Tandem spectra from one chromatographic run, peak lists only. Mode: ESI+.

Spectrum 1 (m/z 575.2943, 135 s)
70.068:17 84.047:5 120.082:11 121.084:6 126.053:6 156.090:5 195.114:5 198.127:9 211.139:12 216.097:21 217.134:67 218.138:7 226.119:30 227.162:5 229.147:13 234.111:10 244.122:7 245.129:52 246.127:11 251.140:9 285.135:6 314.145:9 323.174:5 331.163:47 334.728:5 341.181:5 342.181:6 360.214:5 388.207:6 420.134:5 428.216:100 429.218:29 447.250:8 470.238:7 471.238:6 558.245:6

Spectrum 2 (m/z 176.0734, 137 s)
89.033:6 92.052:12 110.059:4 117.054:5 120.050:6 130.067:16 131.070:4 134.057:4 144.046:4 158.063:22 159.069:100 160.073:15 161.050:4 163.062:4 174.096:15 176.075:5

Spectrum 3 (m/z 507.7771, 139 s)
110.068:18 116.070:19 124.913:13 155.095:23 166.063:15 169.139:14 181.100:30 191.076:20 195.113:11 208.106:20 217.118:100 218.120:16 229.155:13 235.128:20 237.113:51 266.125:25 272.144:11 284.135:15 295.174:13 300.172:15 302.158:14 314.172:58 327.160:23 328.169:18 345.171:22 346.151:44 347.144:15 363.174:60 377.208:11 390.722:12 407.209:11 446.211:16 473.218:20 474.215:63 475.216:17 491.236:30

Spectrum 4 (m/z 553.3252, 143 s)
70.064:6 86.097:9 109.079:6 141.107:7 147.087:7 156.079:5 183.143:12 184.106:6 185.163:7 197.128:7 211.143:34 212.104:25 213.107:15 229.155:100 230.129:12 233.118:5 241.062:8 244.128:61 245.114:24 264.131:9 267.128:12 280.162:10 301.121:7 308.170:7 309.152:11 325.189:20 326.192:14 341.153:8 343.195:18 354.150:8 361.808:7 368.984:6 440.252:17 472.687:7 511.680:6 553.328:14

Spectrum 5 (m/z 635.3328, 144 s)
86.099:7 126.055:11 155.084:12 171.070:7 181.096:7 196.065:9 201.113:6 209.091:10 211.155:6 213.122:7 217.122:57 218.120:15 229.162:27 244.141:15 257.162:6 263.141:8 276.139:7 277.088:8 294.179:10 296.161:18 311.180:8 312.148:7 314.176:100 315.169:26 320.161:8 337.157:9 341.173:12 342.185:11 376.162:10 379.142:11 391.246:11 403.653:6 476.200:7 492.217:7 514.597:7 617.316:7

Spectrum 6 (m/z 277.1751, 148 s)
68.056:9 70.068:82 71.070:12 86.096:62 87.053:11 98.062:15 114.087:9 115.082:11 122.065:13 125.071:41 139.107:10 149.067:14 150.057:31 151.043:10 154.034:11 167.081:100 168.125:12 181.134:9 183.149:43 184.108:33 185.107:13 190.139:9 195.078:62 196.070:17 205.110:10 210.152:11 211.142:33 212.103:58 220.141:19 229.156:46 230.158:12 234.946:10 236.144:10 239.143:22 263.140:31 264.141:9

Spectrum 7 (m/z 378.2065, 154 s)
70.065:31 86.099:24 120.080:8 125.072:13 131.085:6 139.082:11 157.063:31 167.086:52 168.083:9 175.073:22 183.149:9 184.110:39 185.105:7 195.073:22 196.078:8 201.126:30 203.074:22 211.145:8 212.102:50 229.156:100 230.151:9 239.142:8 255.050:6 263.140:14 267.138:7 270.143:7 273.081:6 280.162:6 282.119:12 298.140:15 300.117:12 308.162:27 309.150:20 310.155:12 316.151:8 351.121:6

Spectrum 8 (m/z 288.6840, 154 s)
70.068:11 84.035:5 86.096:9 93.047:7 95.055:12 96.065:5 98.062:12 110.072:100 111.073:12 116.068:16 120.087:7 125.076:5 136.094:8 138.064:4 143.090:8 161.099:4 168.082:4 177.116:5 178.135:75 179.138:10 181.117:5 182.114:5 185.988:6 191.998:4 206.127:13 211.151:5 218.136:5 219.097:8 223.158:46 233.050:6 234.121:5 245.092:5 251.148:20 252.159:6 253.019:4 256.049:6

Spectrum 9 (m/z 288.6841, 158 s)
70.069:11 86.097:4 95.063:6 97.086:2 110.073:100 111.077:11 116.070:8 117.082:2 130.065:2 146.063:3 155.088:2 161.091:2 164.116:3 166.063:6 167.166:2 178.134:52 179.137:6 181.109:3 189.113:2 190.134:2 198.087:2 205.146:4 206.118:6 207.132:5 223.157:49 224.158:15 233.108:2 234.128:6 251.152:16 252.150:4 268.174:2 282.108:2

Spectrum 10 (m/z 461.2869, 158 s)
70.066:9 72.080:3 98.062:8 120.092:4 126.060:6 138.049:8 151.127:4 168.123:3 169.133:27 174.067:4 183.156:4 196.116:6 197.130:18 198.129:4 213.122:6 229.155:3 246.131:4 251.138:4 263.141:100 264.142:25 265.145:7 297.108:4 313.659:5 318.218:5 345.660:3 346.206:4 348.195:3 349.183:4 360.193:61 361.199:25 362.196:7 363.183:4 364.222:18 388.093:3 429.183:3 439.171:4

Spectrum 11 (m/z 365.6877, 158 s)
84.045:6 84.081:14 115.090:5 116.070:5 120.080:4 125.983:4 129.107:6 130.091:5 147.111:31 148.087:5 167.083:100 168.076:6 170.062:7 171.111:5 173.127:5 195.075:11 197.057:5 209.128:4 215.087:9 217.132:30 218.132:6 226.152:11 235.117:4 244.165:86 245.163:9 246.131:6 247.162:4 257.142:4 258.093:5 263.133:5 264.129:6 301.165:4 304.170:4 313.106:5 317.089:6 336.046:5

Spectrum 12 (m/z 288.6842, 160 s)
70.068:6 83.059:2 86.095:7 93.047:7 110.073:100 111.080:2 114.053:2 116.074:15 138.072:4 140.049:2 143.029:2 147.074:3 155.097:3 163.087:2 178.136:56 179.138:7 181.109:2 183.096:3 185.085:2 188.115:4 194.127:3 205.156:2 206.131:11 208.135:3 216.173:2 222.152:2 223.156:58 233.147:3 243.101:2 245.082:3 251.153:19 276.208:3

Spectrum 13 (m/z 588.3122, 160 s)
103.060:9 121.081:10 171.111:11 183.148:24 199.107:29 201.118:13 211.143:27 217.133:100 227.105:89 228.106:19 229.124:45 230.125:11 244.139:13 245.126:23 247.127:14 248.135:16 252.097:9 259.149:11 261.125:18 263.146:50 264.160:18 285.156:11 295.134:10 324.119:10 327.169:13 344.184:90 345.182:35 346.182:10 364.115:10 378.166:34 395.664:12 410.146:11 454.218:10 488.716:10 491.247:16 526.200:11

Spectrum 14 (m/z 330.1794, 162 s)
70.065:12 72.083:15 84.044:10 98.062:15 120.083:37 122.079:7 132.080:19 139.083:7 141.104:51 152.085:7 158.119:6 169.098:100 170.104:8 183.106:16 184.115:9 194.106:6 199.111:27 217.135:42 218.139:10 223.049:6 225.116:8 226.116:7 227.104:8 229.124:20 242.088:7 245.134:20 247.122:6 253.110:6 270.156:23 272.160:5 276.123:6 298.154:52 299.160:11 302.128:6 317.168:7 326.170:6

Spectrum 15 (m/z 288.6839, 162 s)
70.068:3 84.082:6 95.064:6 101.031:3 110.074:100 116.070:18 117.082:5 130.072:4 143.067:4 167.125:4 172.080:4 178.136:41 179.141:8 181.100:4 183.156:5 188.062:4 190.043:7 194.115:5 197.084:8 202.105:3 206.134:3 221.159:3 223.158:52 224.163:8 234.127:6 248.115:6 249.120:4 251.149:10 252.160:4 270.178:9

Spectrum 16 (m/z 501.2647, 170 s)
70.066:12 110.073:6 120.077:6 133.063:5 136.080:18 155.084:21 173.105:5 183.150:27 184.075:22 204.139:17 211.144:11 213.090:25 217.136:25 229.100:26 230.115:100 231.117:22 232.134:6 233.129:28 240.171:19 245.134:10 252.134:32 261.125:24 262.126:5 269.166:12 298.219:5 301.191:10 302.186:6 329.193:5 337.228:33 338.232:9 365.210:16 387.202:5 390.186:9 399.195:5 408.187:7 476.255:7

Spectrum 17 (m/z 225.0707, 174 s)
101.950:5 102.033:6 113.965:3 130.036:4 152.052:6 160.978:4 166.960:5 170.065:6 171.054:6 174.975:8 176.981:6 177.040:4 178.034:5 178.986:2 179.060:100 180.062:21 181.083:11 184.972:10 196.092:5 197.074:16 207.057:59 208.057:12 209.061:5 209.128:3

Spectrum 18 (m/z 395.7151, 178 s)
70.063:28 86.093:11 91.050:9 101.025:10 107.051:17 116.071:11 119.052:9 120.079:23 121.067:8 136.077:50 148.073:21 155.086:22 164.074:12 173.110:9 199.121:9 204.080:9 217.135:100 218.142:15 227.117:11 229.029:8 229.156:88 233.129:35 238.118:9 245.128:55 252.138:24 261.126:36 267.110:10 273.121:9 302.167:20 314.224:10 318.154:20 337.253:10 341.773:13 352.210:10 362.184:9 390.180:15

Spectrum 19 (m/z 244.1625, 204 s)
146.067:24 147.066:33 156.090:20 158.055:38 159.069:44 160.073:28 162.063:28 172.076:100 174.051:33 175.074:27 184.095:33 185.076:30 186.064:28 188.071:36 197.084:26 200.111:19 212.106:50 213.110:24 242.148:63

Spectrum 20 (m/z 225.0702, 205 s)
152.051:7 153.048:5 170.061:4 171.057:4 179.063:100 180.064:15 197.072:7 207.057:31 208.059:6 225.067:9

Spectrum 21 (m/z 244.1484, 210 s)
93.065:20 123.088:22 132.057:16 145.048:15 146.060:24 147.074:26 155.080:17 156.082:20 158.057:44 159.069:100 160.073:34 162.055:54 166.063:24 167.075:20 171.089:28 172.079:46 173.074:31 174.080:24 175.057:39 183.065:46 184.078:97 185.082:49 186.075:18 200.048:14 200.120:17 202.090:16 203.952:28 206.179:16 212.106:27 215.068:16 242.155:65

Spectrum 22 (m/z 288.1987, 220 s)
101.025:5 104.058:6 130.072:5 133.055:6 146.066:5 147.066:6 159.069:44 160.071:26 162.057:11 170.062:13 172.080:17 173.076:20 174.059:8 175.062:46 176.072:6 183.069:23 184.076:34 185.076:5 186.087:31 188.067:12 196.074:6 198.092:27 199.095:23 200.075:6 223.145:8 226.127:7 237.037:7 240.151:5 256.171:6 268.059:6 268.174:6 270.184:57 271.187:11 272.173:9 286.179:48 288.196:100

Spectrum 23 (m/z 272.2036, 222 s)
85.102:2 131.874:3 156.082:2 158.058:2 159.070:37 160.074:4 160.190:1 167.064:2 168.081:4 169.083:2 172.074:19 173.088:3 174.092:4 175.064:5 182.096:2 183.065:2 184.078:17 185.084:24 186.089:14 188.062:2 198.099:3 199.948:3 201.113:1 207.912:3 212.115:1 213.110:2 217.036:2 270.187:29 272.205:100

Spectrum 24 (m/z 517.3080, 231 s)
173.085:3 174.067:4 198.091:2 217.139:3 226.116:3 244.167:12 258.155:22 260.165:100 261.166:14 272.202:10 273.197:4 277.098:4 290.977:5 372.174:3 373.356:3 409.161:4 426.836:3 428.180:3 469.215:4 499.284:4

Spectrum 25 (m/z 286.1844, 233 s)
104.052:5 140.056:6 146.063:10 147.071:9 156.082:6 158.062:15 159.071:36 160.069:6 162.056:29 166.063:5 171.062:9 172.076:10 173.077:11 174.056:7 175.065:24 176.065:15 177.074:5 183.070:7 184.075:57 186.082:14 187.070:5 188.074:16 196.074:6 198.092:41 199.031:4 199.103:6 202.084:5 210.088:11 212.102:6 222.004:6 226.116:4 240.148:5 269.920:5 270.187:20 284.204:6 286.185:100

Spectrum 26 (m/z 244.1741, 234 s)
130.066:1 158.060:2 159.070:44 160.073:6 172.077:15 173.083:5 184.077:2 186.086:1 242.155:2 244.173:100

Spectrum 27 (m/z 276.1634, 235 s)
145.048:8 146.066:8 147.070:19 159.067:7 161.083:8 162.053:11 163.087:9 172.080:12 174.059:8 175.064:100 176.066:10 178.051:8 186.092:8 187.094:7 188.072:8 200.071:7 202.088:18 203.080:9 212.014:9 218.080:8 221.112:6 256.172:6 258.155:7 273.217:12 274.184:77

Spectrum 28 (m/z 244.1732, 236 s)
93.059:2 131.056:2 143.075:2 144.037:2 145.048:2 146.056:1 151.051:2 158.073:2 159.069:54 160.077:13 161.075:2 164.932:1 168.082:2 172.077:16 173.079:5 174.089:2 175.059:5 184.077:3 185.089:1 185.215:2 186.056:13 187.066:3 188.066:2 189.086:2 198.087:4 242.158:2 244.171:100

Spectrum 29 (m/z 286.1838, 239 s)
92.072:3 120.046:3 146.060:7 147.067:4 158.066:4 159.072:19 160.072:9 161.075:3 162.056:14 163.057:7 168.099:3 170.067:4 172.078:5 174.059:5 175.065:20 176.070:4 182.097:4 183.071:3 184.075:18 185.082:9 186.060:14 187.099:10 188.080:4 198.093:26 199.105:4 200.079:4 201.077:6 202.091:6 212.107:6 219.967:3 240.137:4 268.169:3 270.192:6 272.176:3 284.191:5 286.180:100

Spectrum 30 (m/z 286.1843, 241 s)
130.069:5 132.043:5 145.051:5 146.061:13 156.082:11 158.058:13 159.068:45 160.073:15 162.053:12 170.063:5 172.078:19 173.083:8 175.063:67 176.071:12 183.078:10 184.075:36 184.962:5 185.085:15 186.064:33 188.073:6 189.069:6 196.082:5 198.090:37 199.099:5 200.106:9 201.086:5 210.097:8 212.106:26 226.116:4 240.140:9 249.181:4 250.985:5 251.157:5 270.185:7 284.203:9 286.181:100

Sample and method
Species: Pseudomonas aeruginosa
MS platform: microTOF LC
Study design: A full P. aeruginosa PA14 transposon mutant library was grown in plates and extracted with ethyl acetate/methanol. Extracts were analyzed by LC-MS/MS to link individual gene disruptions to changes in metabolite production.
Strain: PA14
Genotype: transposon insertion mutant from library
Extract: ethyl acetate/methanol
Title: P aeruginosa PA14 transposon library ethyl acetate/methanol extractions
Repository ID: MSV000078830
